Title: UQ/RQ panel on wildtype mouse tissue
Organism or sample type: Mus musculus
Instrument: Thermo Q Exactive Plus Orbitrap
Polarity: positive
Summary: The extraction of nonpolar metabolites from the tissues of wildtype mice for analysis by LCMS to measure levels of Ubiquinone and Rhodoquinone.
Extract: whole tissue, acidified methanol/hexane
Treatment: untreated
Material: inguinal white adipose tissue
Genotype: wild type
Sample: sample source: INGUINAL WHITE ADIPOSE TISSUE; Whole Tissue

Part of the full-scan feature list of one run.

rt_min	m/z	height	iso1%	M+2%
8.20	610.2	9.8e3	-	-
8.20	610.6	2.3e4	-	-
8.20	843.7	1.4e4	-	-
8.20	888.7	1.3e4	-	-
8.20	696.7	2.5e4	44	-
8.20	830.6	1.0e4	-	-
8.20	632.8	9.9e3	-	-
8.21	659.5	1.4e4	-	-
8.21	833.6	1.1e4	52	-
8.21	771.6	1.1e4	-	-
8.21	715.5	9.0e3	61	-
8.21	656.5	9.1e3	-	-
8.21	700.5	8.9e3	-	-
8.21	605.5	2.7e4	-	-
8.21	646.8	1.0e4	-	-
8.21	877.7	1.5e4	-	-
8.21	661.5	1.5e4	-	-
8.21	903.7	1.4e4	-	-
8.21	958.3	1.2e4	-	-
8.21	862.6	9.2e3	-	-
8.22	681.5	4.5e4	-	-
8.22	610.6	2.3e4	54	-
8.22	900.8	1.5e4	-	-
8.22	761.6	1.5e4	-	-
8.22	796.6	1.1e4	-	-
8.22	826.6	9.3e3	-	-
8.22	852.7	9.0e3	-	-
8.22	657.5	1.7e4	-	-
8.22	994.8	1.3e4	-	-
8.22	606.6	1.2e4	-	-
8.22	638.6	2.2e4	42	-
8.22	610.6	2.1e4	59	-
8.22	758.6	1.1e4	-	-
8.22	957.8	1.8e4	-	-
8.23	697.7	1.2e4	-	-
8.23	643.5	9.2e3	-	-
8.23	617.5	1.4e4	-	-
8.23	878.7	9.8e3	-	-
8.23	604.6	2.7e4	-	-
8.23	610.2	1.1e4	-	-
8.24	685.4	4.8e4	-	-
8.24	613.6	2.9e4	-	-
8.24	828.6	1.2e4	-	-
8.24	771.6	1.1e4	-	-
8.24	843.7	1.1e4	-	-
8.24	766.5	2.1e4	-	-
8.24	744.6	1.2e4	-	-
8.24	604.4	9.3e3	-	-
8.24	638.6	2.1e4	-	-
8.25	957.3	1.9e4	-	-
8.25	877.7	1.8e4	-	-
8.25	601.5	1.7e4	-	-
8.25	903.7	1.6e4	-	-
8.25	659.5	1.3e4	-	-
8.25	962.7	9.9e3	-	-
8.25	699.4	8.8e3	-	-
8.25	774.6	1.3e4	-	-
8.25	668.6	2.9e4	-	-
8.25	696.7	2.3e4	-	-
8.25	606.6	1.4e4	-	-
8.26	679.5	4.6e4	-	-
8.26	773.6	2.1e4	-	-
8.26	888.7	1.5e4	-	-
8.26	771.6	1.3e4	-	-
8.26	643.4	8.9e3	-	-
8.26	681.5	4.4e4	-	-
8.26	628.5	2.4e4	-	-
8.26	816.7	1.1e4	-	-
8.26	656.5	9.3e3	-	-
8.26	688.5	1.8e4	-	-
8.26	601.5	1.6e4	-	-
8.26	615.6	4.6e4	-	-
8.26	605.5	3.1e4	45	23
8.26	658.5	2.0e4	-	-
8.26	731.5	1.6e4	-	-
8.26	717.5	9.9e3	-	-
8.27	610.6	2.7e4	-	-
8.27	857.7	2.5e4	-	-
8.27	781.6	1.3e4	-	-
8.27	646.8	1.2e4	-	-
8.27	745.5	1.1e4	-	-
8.27	610.2	1.1e4	-	-
8.27	874.8	1.4e4	-	-
8.27	956.8	1.3e4	-	-
8.27	704.5	1.2e4	-	-
8.27	729.5	1.1e4	-	-
8.27	639.6	9.6e3	-	-
8.27	668.6	3.0e4	-	-
8.27	610.6	2.1e4	-	-
8.27	877.7	1.5e4	-	-
8.27	661.5	1.2e4	-	-
8.28	616.7	2.1e4	-	-
8.28	843.7	1.7e4	-	-
8.28	852.7	9.6e3	-	-
8.28	966.7	9.6e3	-	-
8.28	743.4	8.9e3	-	-
8.28	807.6	9.6e3	-	-
8.28	628.5	2.2e4	-	-
8.28	659.5	1.5e4	-	-
8.28	601.6	1.1e4	-	-
8.28	771.6	1.1e4	-	-
8.28	656.5	9.6e3	-	-
8.29	657.5	1.8e4	-	-
8.29	774.6	1.6e4	-	-
8.29	606.6	1.2e4	-	-
8.29	611.6	1.0e4	-	-
8.29	822.6	9.3e3	-	-
8.29	757.6	1.6e4	-	-
8.29	833.6	1.3e4	57	-
8.29	633.4	1.2e4	-	-
8.29	652.4	8.8e3	-	-
8.29	766.5	2.2e4	-	-
8.29	876.7	9.4e3	-	-
8.30	668.6	3.1e4	-	-
8.30	638.6	2.4e4	-	-
8.30	877.7	1.3e4	66	-
8.30	641.6	1.0e4	-	-
8.30	843.7	1.5e4	-	-
8.30	656.5	9.7e3	-	-
8.31	766.7	1.5e4	-	-
8.31	601.5	1.0e4	-	-
8.31	771.6	1.1e4	-	-
8.31	688.5	1.9e4	-	-
8.31	877.7	1.5e4	-	-
8.31	682.8	1.2e4	-	-
8.31	700.5	9.9e3	-	-
8.31	639.6	9.6e3	-	-
8.31	698.7	9.1e3	-	-
8.31	613.6	2.6e4	-	-
8.31	610.6	2.5e4	39	-
8.31	774.6	1.4e4	-	-
8.31	703.5	1.1e4	-	-
8.31	701.5	1.0e4	-	-
8.31	729.5	1.0e4	-	-
8.32	799.6	2.5e4	-	-
8.32	659.5	1.4e4	-	-
8.32	656.5	1.1e4	-	-
8.32	804.6	1.0e4	-	-
8.32	771.6	9.6e3	-	-
8.32	901.8	1.9e4	-	-
8.32	661.5	1.1e4	-	-
8.32	646.7	1.0e4	-	-
8.32	728.5	9.5e3	-	-
8.32	724.5	9.0e3	-	-
8.32	604.6	2.2e4	-	-
8.32	697.6	1.4e4	-	-
8.33	615.6	4.8e4	-	-
8.33	794.6	9.2e3	-	-
8.33	668.6	3.3e4	-	-
8.33	878.8	1.4e4	-	-
8.33	704.5	1.2e4	-	-
8.33	643.5	9.1e3	-	-
8.33	689.5	1.2e4	-	-
8.34	903.7	2.8e4	-	-
8.34	610.6	2.6e4	46	-
8.34	605.4	2.3e4	51	-
8.34	797.6	1.8e4	-	-
8.34	771.6	1.8e4	-	-
8.34	646.8	1.4e4	-	-
8.34	973.7	1.2e4	-	-
8.34	826.6	1.1e4	-	-
8.34	818.6	9.3e3	-	-
8.34	848.7	9.2e3	-	-
8.34	944.7	1.5e4	-	-
8.34	829.6	1.5e4	-	-
8.34	857.7	2.4e4	-	-
8.34	840.7	1.7e4	-	-
8.34	601.5	1.5e4	-	-
8.34	888.7	1.4e4	-	-
8.34	661.5	1.2e4	-	-
8.34	843.7	1.3e4	-	-
8.34	975.8	1.1e4	-	-
8.34	656.5	1.1e4	-	-
8.35	668.6	3.3e4	-	-
8.35	877.7	1.3e4	82	-
8.35	628.5	2.6e4	-	-
8.35	659.5	1.6e4	-	-
8.35	817.5	1.3e4	-	-
8.35	641.6	9.3e3	-	-
8.35	766.5	2.5e4	-	-
8.35	901.7	2.1e4	-	-
8.35	880.8	1.1e4	-	-
8.35	765.5	9.7e3	-	-
8.35	662.7	8.8e3	-	-
8.35	812.6	1.4e4	-	-
8.35	627.5	9.2e3	-	-
8.35	805.6	8.8e3	-	-
8.36	610.6	2.4e4	-	-
8.36	648.5	1.7e4	-	-
8.36	878.8	1.6e4	-	-
8.36	943.7	2.4e4	-	-
8.36	977.7	1.1e4	-	-
8.36	824.6	9.3e3	-	-
8.36	798.6	9.1e3	-	-
8.36	731.5	1.8e4	-	-
8.36	774.6	1.5e4	-	-
8.36	874.8	1.3e4	77	-
8.36	900.8	3.9e4	-	-
8.36	857.7	2.6e4	-	-
8.36	673.5	2.3e4	-	-
8.36	638.6	2.1e4	-	-
8.36	657.5	1.9e4	-	-
8.36	815.6	1.7e4	-	-
8.36	757.6	1.7e4	-	-
8.36	888.7	1.6e4	-	-
8.36	659.5	1.6e4	-	-
8.37	610.6	2.5e4	41	-
8.37	632.6	2.3e4	39	-
8.37	843.7	1.8e4	-	-
8.37	878.8	1.7e4	-	-
8.37	669.6	1.5e4	-	-
8.37	960.7	1.1e4	-	-
8.37	796.6	1.0e4	-	-
8.37	807.6	9.6e3	-	-
8.37	743.6	8.9e3	-	-
8.37	656.5	9.9e3	-	-
8.37	605.5	2.2e4	-	-
8.37	730.6	1.6e4	-	-
8.37	657.5	1.6e4	-	-
8.37	843.7	1.4e4	-	-
8.37	771.6	1.4e4	-	-
8.37	877.7	1.3e4	-	-
8.38	638.6	2.0e4	-	-
8.38	862.6	9.6e3	-	-
8.38	696.5	1.5e4	-	-
8.38	903.8	1.7e4	-	-
8.38	628.5	2.2e4	-	-
8.38	652.4	1.2e4	-	-
8.38	880.8	8.9e3	-	-
8.39	769.6	1.0e4	-	-
8.39	649.5	2.3e4	-	-
8.39	600.5	1.7e4	-	-
8.39	843.7	1.2e4	-	-
8.39	771.6	1.0e4	-	-
8.39	644.5	2.3e4	-	-
8.39	717.5	1.2e4	-	-
8.39	668.6	3.6e4	-	-
8.39	610.6	2.4e4	-	-
8.39	697.7	1.5e4	-	-
8.39	653.5	1.3e4	-	-
8.39	639.6	1.2e4	-	-
8.39	700.5	1.1e4	-	-
8.39	689.5	1.0e4	-	-
8.40	600.5	2.0e4	-	-
8.40	766.5	2.0e4	-	-
8.40	643.5	1.0e4	-	-
8.40	833.6	1.3e4	-	-
8.40	695.5	1.7e4	-	-
8.40	646.8	1.1e4	-	-
8.41	659.5	1.8e4	-	-
8.41	657.5	1.6e4	-	-
8.41	661.5	1.4e4	-	-
8.41	829.6	1.2e4	-	-
8.41	656.5	1.2e4	-	-
8.41	852.7	9.0e3	-	-
8.41	681.5	3.3e4	-	-
8.41	702.4	2.8e4	-	-
8.41	787.6	2.5e4	-	-
8.41	638.6	2.5e4	-	-
8.41	857.7	2.5e4	-	-
8.41	843.7	1.5e4	-	-
8.41	694.5	1.5e4	-	-
8.41	968.7	1.3e4	-	-
8.41	877.7	1.7e4	-	-
8.41	817.5	1.2e4	-	-
8.41	818.6	1.0e4	-	-
8.41	610.2	9.8e3	-	-
8.41	804.6	9.4e3	-	-
8.42	646.8	1.1e4	-	-
8.42	763.6	9.3e3	-	-
8.42	662.7	1.0e4	-	-
8.42	696.7	2.5e4	-	-
8.42	610.6	2.5e4	-	-
8.42	888.7	1.5e4	-	-
8.42	830.6	1.1e4	-	-
8.42	668.6	2.9e4	-	-
8.42	877.7	1.7e4	-	-
8.42	880.8	1.0e4	-	-
8.43	638.6	2.1e4	-	-
8.43	771.6	1.4e4	-	-
8.43	656.5	9.8e3	-	-
8.43	661.5	1.3e4	-	-
8.44	659.5	1.6e4	27	-
8.44	783.6	1.5e4	-	-
8.44	903.7	1.3e4	-	-
8.44	781.6	1.1e4	-	-
8.44	611.6	1.1e4	-	-
8.44	771.6	1.1e4	-	-
8.44	826.6	9.6e3	-	-
8.44	657.5	1.5e4	-	-
8.44	702.5	1.5e4	-	-
8.44	688.5	1.9e4	-	-
8.44	774.6	1.6e4	-	-
8.44	630.8	1.3e4	-	-
8.44	822.6	8.8e3	-	-
8.44	668.6	2.8e4	-	-
8.44	610.6	2.0e4	-	-
8.44	843.7	1.6e4	-	-
8.44	877.7	1.3e4	-	-
8.44	639.6	1.3e4	-	-
8.44	646.8	1.1e4	-	-
8.44	626.6	9.7e3	-	-
8.45	628.5	2.2e4	-	-
8.45	657.5	1.9e4	-	-
8.45	656.5	1.0e4	-	-
8.45	774.6	1.2e4	-	-
8.46	616.6	2.7e4	-	-
8.46	857.7	2.5e4	-	-
8.46	601.5	1.3e4	-	-
8.46	829.6	1.1e4	-	-
8.46	656.5	1.1e4	-	-
8.46	943.7	2.4e4	-	-
8.46	657.5	1.5e4	-	-
8.46	697.7	1.2e4	72	-
8.46	689.5	1.3e4	-	-
8.46	771.6	1.2e4	-	-
8.47	888.7	1.4e4	-	-
8.47	744.6	1.3e4	-	-
8.47	874.8	1.1e4	-	-
8.47	844.7	1.0e4	-	-
8.47	743.5	9.0e3	-	-
8.47	668.6	3.1e4	-	-
8.47	610.6	2.0e4	-	-
8.47	666.6	1.9e4	-	-
8.47	657.5	1.7e4	-	-
8.47	730.6	1.4e4	-	-
8.47	629.5	1.4e4	-	-
8.47	716.7	1.3e4	-	-
8.47	758.6	1.3e4	-	-
8.48	613.6	2.1e4	-	-
8.48	742.6	9.1e3	-	-
8.48	668.6	2.8e4	-	-
8.49	877.7	1.5e4	-	-
8.49	656.5	9.9e3	-	-
8.49	601.5	1.3e4	-	-
8.49	774.6	1.3e4	-	-
8.49	829.6	1.3e4	-	-
8.49	628.5	2.4e4	-	-
8.49	638.6	2.0e4	-	-
8.49	766.7	1.5e4	-	-
8.49	667.6	1.0e4	-	-
8.50	668.6	3.2e4	-	-
8.50	843.7	1.5e4	-	-
8.50	697.7	1.3e4	-	-
8.50	611.6	1.1e4	-	-
8.50	714.7	9.5e3	-	-
8.50	798.6	9.0e3	-	-
8.50	771.6	1.3e4	-	-
8.50	774.6	1.1e4	-	-
8.50	659.5	1.4e4	-	-
8.50	743.6	9.1e3	-	-
8.51	656.5	1.0e4	-	-
8.51	844.7	9.1e3	-	-
8.51	966.7	8.9e3	-	-
8.51	730.6	1.2e4	-	-
8.51	774.6	1.7e4	-	-
8.51	659.5	1.6e4	-	-
8.51	670.4	1.5e4	-	-
8.51	880.8	1.2e4	-	-
8.51	873.7	1.1e4	-	-
8.51	662.7	1.0e4	-	-
8.51	699.4	9.5e3	-	-
8.51	626.6	9.3e3	-	-
8.51	857.7	2.9e4	-	-
8.51	601.5	1.6e4	-	-
8.51	758.6	1.4e4	-	-
8.51	888.7	1.3e4	-	-
8.51	646.8	1.3e4	-	-
8.51	817.6	1.2e4	75	-
8.51	878.7	1.1e4	-	-
8.51	796.6	9.9e3	-	-
8.51	745.6	9.7e3	-	-
8.51	765.5	9.0e3	-	-
8.52	696.7	2.8e4	-	-
8.52	638.6	2.2e4	51	-
8.52	833.6	1.2e4	70	-
8.52	610.6	2.4e4	51	-
8.52	610.2	1.1e4	-	-
8.52	772.6	1.1e4	-	-
8.53	829.6	1.1e4	-	-
8.53	797.6	1.1e4	-	-
8.53	843.7	1.7e4	-	-
8.53	661.5	1.6e4	-	-
8.53	943.7	2.0e4	-	-
8.53	757.6	1.5e4	-	-
8.53	774.6	1.2e4	-	-
8.54	668.6	3.0e4	-	-
8.54	659.5	1.6e4	-	-
8.54	657.5	1.6e4	-	-
8.54	601.5	1.2e4	-	-
8.54	643.5	9.5e3	-	-
8.54	628.5	2.4e4	-	-
8.54	877.7	1.3e4	-	-
8.54	668.6	3.1e4	-	-
8.55	642.5	1.8e4	47	-
8.55	657.5	1.4e4	-	-
8.55	678.6	3.3e4	-	-
8.55	696.7	2.5e4	43	-
8.55	704.5	1.2e4	-	-
8.55	774.6	1.4e4	-	-
